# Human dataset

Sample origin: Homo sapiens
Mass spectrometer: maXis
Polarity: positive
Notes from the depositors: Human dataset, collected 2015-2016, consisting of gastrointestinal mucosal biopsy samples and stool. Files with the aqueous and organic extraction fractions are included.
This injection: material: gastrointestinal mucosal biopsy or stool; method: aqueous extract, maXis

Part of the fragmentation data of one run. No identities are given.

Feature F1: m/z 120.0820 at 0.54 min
        mz     I(rel)
=====================
    89.037          4
    91.053         13
    92.059         13
   102.045         22
   103.054        100
   104.056         28
   117.060          8
   118.063         19
   120.081         16

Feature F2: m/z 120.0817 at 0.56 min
        mz     I(rel)
=====================
    46.954          7
    52.920          8
    85.023          7
    88.109          6
    89.880          5
    91.055         13
    92.059          8
    93.058          6
    94.058          7
   101.038          7
   102.047         37
   102.943          6
   103.054        100
   104.056         32
   105.058          5
   105.927          5
   117.057         18
   117.967          6
   118.067         16
   120.082         33

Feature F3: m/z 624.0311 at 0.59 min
        mz     I(rel)
=====================
   477.986          5
   540.004         12
   622.029        100

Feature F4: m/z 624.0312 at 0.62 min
        mz     I(rel)
=====================
   477.987          5
   540.004         12
   558.014          4
   622.029        100

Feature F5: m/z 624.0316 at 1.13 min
        mz     I(rel)
=====================
   477.987          5
   540.005         11
   558.014          4
   622.029        100

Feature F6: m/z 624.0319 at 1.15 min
        mz     I(rel)
=====================
   477.987          5
   540.004         13
   558.014          4
   622.029        100

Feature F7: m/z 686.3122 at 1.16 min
        mz     I(rel)
=====================
   125.076         12
   147.111          9
   155.083         16
   205.078         10
   225.951         10
   226.158         13
   244.167         14
   261.131         11
   273.120         11
   289.230         11
   301.191         13
   330.124         10
   389.264         11
   398.237        100
   426.981         10
   539.999         12
   576.299         10
   602.026         27
   622.026         38
   623.022         18
   638.988         12
   686.314         35

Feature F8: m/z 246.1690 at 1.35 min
        mz     I(rel)
=====================
    93.131         10
   100.968         11
   110.070         10
   113.037          9
   115.054         10
   117.059         12
   117.068          9
   118.065         36
   124.970          9
   132.102          9
   143.070         18
   144.080         47
   146.059        100
   147.061         33
   155.057         12
   160.076          9
   170.056         13
   188.068         35
   202.046          9
   204.992         12
   223.053         12
   235.137         10

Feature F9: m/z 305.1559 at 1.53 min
        mz     I(rel)
=====================
   121.105          8
   130.065          8
   136.061          7
   140.870          8
   158.031          8
   162.024          7
   166.043          7
   167.983          8
   175.113         12
   185.113          7
   200.087          8
   204.026          7
   204.080          7
   214.081          7
   228.903         10
   234.124          7
   262.897          8
   270.949          8
   282.896          9
   285.880          8
   303.180          7
   305.155        100

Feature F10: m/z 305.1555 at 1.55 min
        mz     I(rel)
=====================
   105.069          7
   113.069          7
   119.092          7
   130.086          7
   136.056          7
   145.103          6
   154.970          6
   156.063          6
   163.035          6
   171.117         11
   172.866         11
   186.023          8
   203.067          7
   214.914          6
   226.908          7
   227.018          7
   229.105          8
   234.093          7
   238.914          7
   245.901          6
   260.035          9
   305.155        100

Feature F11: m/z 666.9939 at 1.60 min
        mz     I(rel)
=====================
   152.054          6
   477.989          6
   540.005         11
   602.020          6
   622.026        100
   623.027         20
   624.031          9

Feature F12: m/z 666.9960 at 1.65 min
        mz     I(rel)
=====================
   475.909          4
   540.004         16
   558.016          5
   602.024          6
   622.026        100
   623.028         16

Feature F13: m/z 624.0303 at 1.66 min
        mz     I(rel)
=====================
   477.988          5
   540.005         13
   558.015          5
   622.029        100

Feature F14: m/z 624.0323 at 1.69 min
        mz     I(rel)
=====================
   477.988          5
   540.004         11
   622.029        100

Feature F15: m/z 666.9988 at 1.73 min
        mz     I(rel)
=====================
   112.050          5
   477.990          7
   540.005         11
   558.014          6
   622.026        100
   623.029         13

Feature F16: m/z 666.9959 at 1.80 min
        mz     I(rel)
=====================
   136.062          5
   477.989          9
   539.995         16
   558.015          6
   622.028        100
   622.106          6
   623.029         13
   624.031          5

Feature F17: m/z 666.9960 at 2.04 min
        mz     I(rel)
=====================
   152.057          5
   413.975          5
   415.962          4
   416.008          5
   477.991          6
   540.001         13
   602.018          6
   622.028        100
   622.124          7
   623.029         26
   624.026          9

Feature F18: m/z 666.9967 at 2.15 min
        mz     I(rel)
=====================
   415.963          6
   540.000         11
   622.026        100
   622.111          5
   623.030         16

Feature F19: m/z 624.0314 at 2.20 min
        mz     I(rel)
=====================
   477.988          5
   540.004         14
   558.015          4
   622.029        100

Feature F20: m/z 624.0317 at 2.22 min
        mz     I(rel)
=====================
   477.987          5
   540.005         12
   558.014          5
   622.029        100

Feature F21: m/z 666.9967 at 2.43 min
        mz     I(rel)
=====================
   112.046          4
   152.056          6
   153.060          4
   192.069          4
   415.976          6
   477.987          7
   517.389          4
   527.252          4
   540.000         12
   560.584          5
   602.024         10
   622.027        100
   623.028         16
   624.029          5
   652.981          4

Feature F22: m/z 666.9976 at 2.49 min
        mz     I(rel)
=====================
   107.049          5
   136.061          8
   173.091          5
   197.090          5
   262.091          5
   265.092          5
   330.054          6
   339.218          6
   368.192          6
   393.979          5
   459.237          5
   475.997          5
   540.001          8
   558.017          7
   582.008          8
   583.825          6
   602.027         17
   621.953          5
   622.027        100
   622.128          9
   623.030         24
   624.032         10

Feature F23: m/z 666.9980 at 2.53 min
        mz     I(rel)
=====================
   101.076          5
   136.063          6
   152.058          7
   180.094          5
   278.179          4
   373.962          6
   381.294          5
   440.485          4
   455.996          5
   475.722          5
   478.984          4
   513.094          5
   516.002          4
   539.232          4
   540.002         10
   541.015          5
   554.956          4
   558.024          4
   602.018          5
   611.208          5
   622.028        100
   623.031         15

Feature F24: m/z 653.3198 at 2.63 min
        mz     I(rel)
=====================
   120.076         18
   136.070         14
   152.056         13
   167.152         12
   175.142         12
   183.069         14
   191.087         13
   215.142         18
   218.943         12
   259.111         14
   262.165         12
   318.682         12
   405.194         12
   446.211         12
   483.069         12
   524.303         12
   589.298         12
   602.009         16
   606.161         14
   622.012         16
   635.321         15
   653.320        100

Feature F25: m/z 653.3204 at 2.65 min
        mz     I(rel)
=====================
   113.075         17
   120.080         36
   136.058         19
   137.025         17
   157.101         17
   158.088         25
   175.117         29
   175.145         19
   190.060         18
   201.123         25
   213.158         17
   247.116         19
   259.139         18
   260.115         17
   284.155         19
   340.101         18
   349.171         17
   425.775         19
   431.182         30
   509.269         29
   600.278         21
   653.326        100

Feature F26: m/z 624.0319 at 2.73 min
        mz     I(rel)
=====================
   477.988          5
   540.005         11
   558.015          4
   622.029        100

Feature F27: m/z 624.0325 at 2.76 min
        mz     I(rel)
=====================
   477.988          5
   540.004         12
   622.029        100

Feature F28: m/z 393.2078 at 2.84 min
        mz     I(rel)
=====================
   110.072          7
   120.081          4
   129.100          3
   136.064          9
   140.083          4
   173.129          4
   177.015          3
   195.058          3
   197.126          5
   199.107          4
   217.035          3
   231.098          3
   273.118          3
   277.133          3
   279.148          3
   281.118          3
   307.133          5
   311.164          8
   327.158         12
   329.172          8
   347.188          4
   393.208        100

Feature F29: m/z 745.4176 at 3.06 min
        mz     I(rel)
=====================
   129.099          8
   147.080         13
   175.117          9
   198.127          8
   204.086          8
   225.123         16
   243.128          8
   253.166         26
   292.132          8
   343.663         10
   349.160         10
   399.229         10
   405.346          8
   408.197          9
   432.740         10
   618.362          8
   622.025         15
   700.389         17
   705.038         10
   705.967          9
   727.409         12
   745.417        100

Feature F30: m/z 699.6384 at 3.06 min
        mz     I(rel)
=====================
    87.057         19
   102.054         34
   110.072         28
   129.100         42
   195.111         19
   213.079         19
   215.185         20
   235.108         20
   240.131         20
   258.179         35
   259.177         23
   315.202         23
   412.250        100
   414.214         17
   475.258         21
   491.251         19
   516.224         21
   553.108         17
   557.302         19
   586.301         17
   622.030         31
   686.384         20
